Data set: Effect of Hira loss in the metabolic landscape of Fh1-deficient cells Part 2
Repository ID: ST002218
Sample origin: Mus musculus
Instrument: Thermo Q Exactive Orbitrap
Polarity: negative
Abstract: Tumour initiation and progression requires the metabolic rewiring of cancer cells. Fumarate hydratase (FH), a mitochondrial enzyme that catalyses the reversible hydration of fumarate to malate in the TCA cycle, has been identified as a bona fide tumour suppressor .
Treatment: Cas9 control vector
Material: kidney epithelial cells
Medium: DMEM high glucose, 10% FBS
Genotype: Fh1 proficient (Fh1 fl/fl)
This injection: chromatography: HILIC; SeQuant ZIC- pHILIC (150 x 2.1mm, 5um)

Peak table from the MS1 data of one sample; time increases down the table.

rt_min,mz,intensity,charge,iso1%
18.17,648.704,1.6e5,-,-
18.17,708.641,1.6e5,-,-
18.17,830.579,1.6e5,-,-
18.17,506.755,1.5e5,-,-
18.17,407.793,1.5e5,-,-
18.17,203.908,1.3e5,-,-
18.17,456.778,1.3e5,-,-
18.17,236.919,1.3e5,-,-
18.17,358.857,1.3e5,-,-
18.17,137.996,1.2e5,-,-
18.17,256.864,1.1e5,-,-
18.17,121.051,9.1e4,-,-
18.17,158.950,8.6e4,-,-
18.17,264.876,8.6e4,-,-
18.19,141.974,9.3e5,-,-
18.19,564.721,8.1e5,-,-
18.19,97.984,5.8e5,-,-
18.19,238.898,5.5e5,-,-
18.19,156.913,4.8e5,-,-
18.19,504.783,4.8e5,-,-
18.19,520.731,4.6e5,-,-
18.19,382.844,4.3e5,-,-
18.19,360.836,3.5e5,-,-
18.19,444.780,3.3e5,-,-
18.19,602.676,3.2e5,-,-
18.19,100.965,2.9e5,-,-
18.19,566.719,2.8e5,-,-
18.19,406.824,2.7e5,-,-
18.19,536.705,2.5e5,-,-
18.19,262.904,2.2e5,-,-
18.19,183.965,2.1e5,-,-
18.19,626.721,2.1e5,-,-
18.19,284.886,1.9e5,-,-
18.19,604.675,1.8e5,-,-
18.19,664.677,1.8e5,-,-
18.19,114.980,1.8e5,-,-
18.19,506.780,1.7e5,-,-
18.19,318.865,1.6e5,-,-
18.19,846.552,1.4e5,-,-
18.19,304.849,1.4e5,-,-
18.19,702.633,1.4e5,-,-
18.19,224.884,1.4e5,-,-
18.19,280.850,1.4e5,-,-
18.19,360.863,1.3e5,-,-
18.19,620.649,1.2e5,-,-
18.19,346.822,1.2e5,-,-
18.19,484.735,1.1e5,-,-
18.19,179.930,1.1e5,-,-
18.19,726.678,8.8e4,-,-
18.21,414.766,9.1e5,-,-
18.21,119.002,7.0e5,-,-
18.21,177.931,6.8e5,-,-
18.21,254.872,6.0e5,-,-
18.21,520.756,5.7e5,-,-
18.21,398.818,5.4e5,-,-
18.21,580.695,5.3e5,-,-
18.21,422.798,4.7e5,-,-
18.21,438.772,3.7e5,-,-
18.21,460.755,3.2e5,-,-
18.21,542.739,3.2e5,-,-
18.21,376.772,3.1e5,-,-
18.21,300.860,3.0e5,-,-
18.21,240.858,2.4e5,-,-
18.21,642.695,2.2e5,-,-
18.21,604.739,2.1e5,-,-
18.21,620.713,2.0e5,-,-
18.21,618.651,2.0e5,-,-
18.21,686.659,1.9e5,-,-
18.21,582.694,1.8e5,-,-
18.21,242.895,1.8e5,-,-
18.21,222.903,1.6e5,-,-
18.21,376.810,1.4e5,-,-
18.21,144.954,1.4e5,-,-
18.21,400.816,1.4e5,-,-
18.21,544.737,1.4e5,-,-
18.21,362.796,1.1e5,-,-
18.21,622.711,1.0e5,-,-
18.21,341.821,1.0e5,-,-
18.21,134.926,9.8e4,-,-
18.21,340.814,9.7e4,-,-
18.21,201.945,9.6e4,-,-
18.21,824.571,9.0e4,-,-
18.21,598.666,8.9e4,-,-
18.21,538.702,8.2e4,-,-
18.24,436.774,9.0e5,-,-
18.24,374.774,8.3e5,-,-
18.24,458.757,7.7e5,-,-
18.24,496.712,5.7e5,-,-
18.24,294.826,5.2e5,-,-
18.24,74.968,4.4e5,-,-
18.24,416.765,2.8e5,-,-
18.24,536.730,2.7e5,-,-
18.24,558.713,2.6e5,-,-
18.24,498.710,2.3e5,-,-
18.24,596.669,2.3e5,-,-
18.24,218.914,2.0e5,-,-
18.24,172.926,1.9e5,-,-
18.24,210.882,1.6e5,-,-
18.24,522.755,1.4e5,-,-
18.24,560.711,1.4e5,-,-
18.24,658.669,1.3e5,-,-
18.24,430.740,1.3e5,-,-
18.24,158.970,1.3e5,-,-
18.24,680.651,1.1e5,-,-
18.24,476.728,8.6e4,-,-
18.26,85.030,5.0e5,-,-
18.26,196.926,2.3e5,-,-
18.26,474.730,2.0e5,-,-
18.26,182.910,1.8e5,-,-
18.26,116.956,1.7e5,-,-
18.26,256.870,1.4e5,-,-
18.26,123.981,1.1e5,-,-
18.26,190.892,8.7e4,-,-
18.26,644.693,8.3e4,-,-
18.28,96.989,1.4e5,-,-
18.28,172.917,8.6e4,-,-
18.34,80.965,2.8e5,-,-
18.40,102.064,4.3e5,-,-
18.43,94.981,8.6e5,-,-
18.43,106.041,1.6e5,-,-
18.47,488.783,1.5e5,-,-
18.47,676.693,9.9e4,-,-
18.49,554.755,1.9e5,-,-
18.49,532.773,1.5e5,-,-
18.51,432.816,5.2e5,1,8
18.51,594.748,9.1e4,-,-
18.51,660.719,8.4e4,-,-
18.53,472.809,1.8e5,-,-
18.53,538.781,1.6e5,-,-
18.55,516.800,9.6e4,-,-
18.59,424.830,1.1e5,-,-
18.62,522.807,1.2e5,-,-
18.66,416.842,4.8e5,-,-
18.66,456.835,1.6e5,-,-
18.68,350.870,5.1e5,-,-
18.68,83.025,1.1e5,-,-
18.72,280.882,1.0e5,-,-
18.77,240.890,1.3e5,-,-
18.81,116.929,4.5e5,-,-
18.83,386.847,8.7e4,-,-
18.85,98.025,6.7e5,-,-
18.85,85.030,4.7e5,-,-
18.88,346.855,9.7e4,-,-
18.90,94.993,6.8e5,-,-
18.96,84.009,4.2e5,-,-
19.00,87.009,4.0e5,-,-
19.02,166.957,1.0e6,-,-
19.02,294.904,7.3e5,-,-
19.02,334.897,7.2e5,-,-
19.02,116.929,7.2e5,-,-
19.02,400.868,5.6e5,-,-
19.02,85.030,4.8e5,-,-
19.02,143.916,4.2e5,-,-
19.02,206.950,2.7e5,-,-
19.02,268.925,2.2e5,-,-
19.02,99.926,2.2e5,-,-
19.02,312.915,1.7e5,-,-
19.02,103.999,1.7e5,-,-
19.02,440.861,1.7e5,-,-
19.02,194.906,1.6e5,-,-
19.02,272.922,1.5e5,-,-
19.02,408.855,1.2e5,-,-
19.02,506.833,1.1e5,-,-
19.05,146.966,1.1e5,-,-
19.07,264.908,1.7e5,-,-
19.09,224.916,2.5e5,-,-
19.09,330.881,1.0e5,-,-
19.09,370.873,8.8e4,-,-
19.13,73.030,4.6e5,-,-
19.15,85.030,4.7e5,-,-
19.15,87.009,4.2e5,-,-
19.20,266.929,1.4e5,-,-
19.26,85.030,4.6e5,-,-
19.30,116.929,4.9e5,-,-
19.32,126.031,1.8e5,-,-
19.35,89.025,6.6e5,-,-
19.35,158.944,1.9e5,-,-
19.37,106.041,1.6e5,-,-
19.37,246.930,1.1e5,-,-
19.41,85.030,4.4e5,-,-
19.43,180.958,1.4e5,-,-
19.45,94.993,9.1e5,-,-
19.52,85.030,4.7e5,-,-
19.52,83.025,1.1e5,-,-
19.54,73.030,4.8e5,-,-
19.54,118.952,9.2e4,-,-
19.62,222.915,1.1e5,-,-
19.67,78.959,9.0e4,-,-
19.71,85.030,4.6e5,-,-
19.71,87.009,4.0e5,-,-
19.73,94.993,9.5e5,-,-
19.75,169.098,7.2e5,-,-
19.82,94.993,9.7e5,-,-
19.84,142.051,1.1e5,-,-
19.84,78.959,8.1e4,-,-
19.88,85.030,4.9e5,-,-
19.97,140.966,1.1e5,-,-
20.01,116.929,9.0e5,-,-
20.01,143.916,6.9e5,-,-
20.01,99.926,2.5e5,-,-
20.01,334.897,2.3e5,-,-
20.01,310.878,1.4e5,-,-
20.01,105.936,1.1e5,-,-
20.01,117.929,8.9e4,-,-
20.03,87.009,4.0e5,-,-
20.03,400.868,1.7e5,-,-
20.11,85.030,4.8e5,-,-
20.14,200.958,1.5e5,-,-
20.16,89.025,6.9e5,-,-
20.16,166.051,9.1e4,-,-
20.22,100.986,8.8e5,-,-
20.24,83.025,1.8e5,-,-
20.24,122.036,9.4e4,-,-
20.26,90.971,3.3e5,-,-
20.31,85.030,4.6e5,-,-
20.33,102.056,2.8e5,-,-
20.35,100.986,6.5e5,-,-
20.43,98.025,7.3e5,-,-
20.43,80.965,2.7e5,-,-
20.46,114.952,9.9e4,-,-
20.48,100.986,6.0e5,-,-
20.48,134.986,1.0e5,-,-
20.50,85.030,4.6e5,-,-
20.52,98.025,6.6e5,-,-
20.52,176.942,8.7e4,-,-
20.54,73.030,4.7e5,-,-
20.56,85.030,5.0e5,-,-
20.56,156.949,1.1e5,-,-
20.63,191.020,3.2e5,-,-
20.65,87.009,4.3e5,-,-
20.65,74.994,9.8e4,-,-
20.69,156.943,1.8e5,-,-
20.73,96.970,9.8e5,-,-
20.76,98.025,7.4e5,-,-
20.76,89.025,7.1e5,-,-
20.76,102.056,3.1e5,-,-
20.76,109.041,3.0e5,-,-
20.76,120.972,2.2e5,-,-
20.76,125.036,1.0e5,-,-
20.84,101.024,4.1e5,-,-
20.84,90.971,3.0e5,-,-
20.86,172.970,1.0e5,-,-
20.88,87.009,4.2e5,-,-
20.90,100.986,4.8e5,-,-
20.90,194.952,9.8e4,-,-
20.97,85.030,4.9e5,-,-
21.05,106.041,3.1e5,-,-
21.05,148.052,1.2e5,-,-
21.05,132.057,1.1e5,-,-
21.05,121.041,1.1e5,-,-
21.05,136.052,1.1e5,-,-
21.05,134.036,9.4e4,-,-
21.12,116.929,4.2e5,-,-
21.14,143.916,2.9e5,-,-
21.14,99.926,1.0e5,-,-
21.16,100.986,4.9e5,-,-
21.18,87.009,4.4e5,-,-
21.18,235.122,1.7e5,1,16
21.24,94.993,7.7e5,-,-
21.27,85.030,4.9e5,-,-
21.37,102.064,4.1e5,-,-
21.39,73.030,4.5e5,-,-
21.46,73.030,4.8e5,-,-
21.46,78.919,1.9e5,-,-
21.50,100.986,4.2e5,-,-
21.50,80.917,2.3e5,-,-
21.52,73.030,4.6e5,-,-
21.52,87.009,4.4e5,-,-
21.56,143.916,2.4e5,-,-
21.56,99.926,8.1e4,-,-
21.71,87.009,4.5e5,1,5
21.73,84.009,4.3e5,1,5
21.76,143.916,1.3e5,-,-
21.78,106.041,9.7e4,-,-
21.80,85.030,4.8e5,-,-
21.82,84.009,4.6e5,-,-
21.84,73.030,5.1e5,-,-
21.86,87.009,4.6e5,-,-
21.88,98.025,6.9e5,-,-
21.99,87.009,4.4e5,-,-
22.03,100.986,4.2e5,-,-
22.16,100.986,4.2e5,-,-
22.16,102.064,4.0e5,-,-
22.35,73.030,5.1e5,-,-
22.40,87.009,4.0e5,-,-
22.44,112.052,3.1e5,-,-
22.44,429.184,1.7e5,1,33
22.46,73.030,5.0e5,-,-
22.46,102.064,4.1e5,-,-
22.50,87.009,4.2e5,-,-
22.52,100.986,4.3e5,-,-
22.56,84.009,4.9e5,-,-
22.59,80.965,3.0e5,-,-
22.61,98.025,7.0e5,-,-
22.69,84.009,5.2e5,-,-
22.69,87.009,4.2e5,-,-
22.69,106.041,1.0e5,-,-
22.74,73.030,4.8e5,-,-
22.78,98.025,6.6e5,-,-
22.80,85.030,5.5e5,-,-
22.93,138.020,7.2e5,-,-
22.99,98.025,6.3e5,-,-
23.06,84.009,4.9e5,-,-
23.06,100.986,3.9e5,-,-
23.12,73.030,5.5e5,-,-
23.18,98.025,6.9e5,-,-
23.21,87.009,4.4e5,-,-
23.21,106.041,2.1e5,-,-
23.29,102.064,4.3e5,-,-
23.29,100.986,3.9e5,-,-
23.38,85.030,5.3e5,-,-
23.40,84.009,5.0e5,-,-
23.48,98.025,6.5e5,-,-
23.55,87.009,3.8e5,-,-
23.61,84.009,5.3e5,1,3
23.63,98.025,6.8e5,-,-
23.63,102.064,4.1e5,-,-
23.67,106.041,8.9e4,-,-
23.74,85.030,5.4e5,-,-
23.80,73.030,5.4e5,-,-
23.86,102.064,4.3e5,-,-
23.89,98.025,6.6e5,-,-
23.89,84.009,4.8e5,-,-
23.89,87.009,4.0e5,-,-
23.97,84.009,4.7e5,-,-
23.99,138.020,6.9e5,-,-
23.99,87.009,4.2e5,-,-
24.06,73.030,5.6e5,-,-
24.14,100.986,3.7e5,-,-
24.23,102.064,4.6e5,-,-
24.27,85.030,5.6e5,-,-
24.27,87.009,4.0e5,-,-
24.35,84.009,4.9e5,-,-
24.40,102.064,4.2e5,-,-
24.55,98.025,6.5e5,-,-
24.55,84.009,4.7e5,-,-
24.57,73.030,5.4e5,-,-
24.57,102.064,4.5e5,-,-
24.63,85.030,5.4e5,-,-
24.72,73.030,5.5e5,-,-
24.72,87.009,4.1e5,-,-
24.91,84.009,4.6e5,-,-
24.93,73.030,5.5e5,-,-
24.95,87.009,4.0e5,-,-
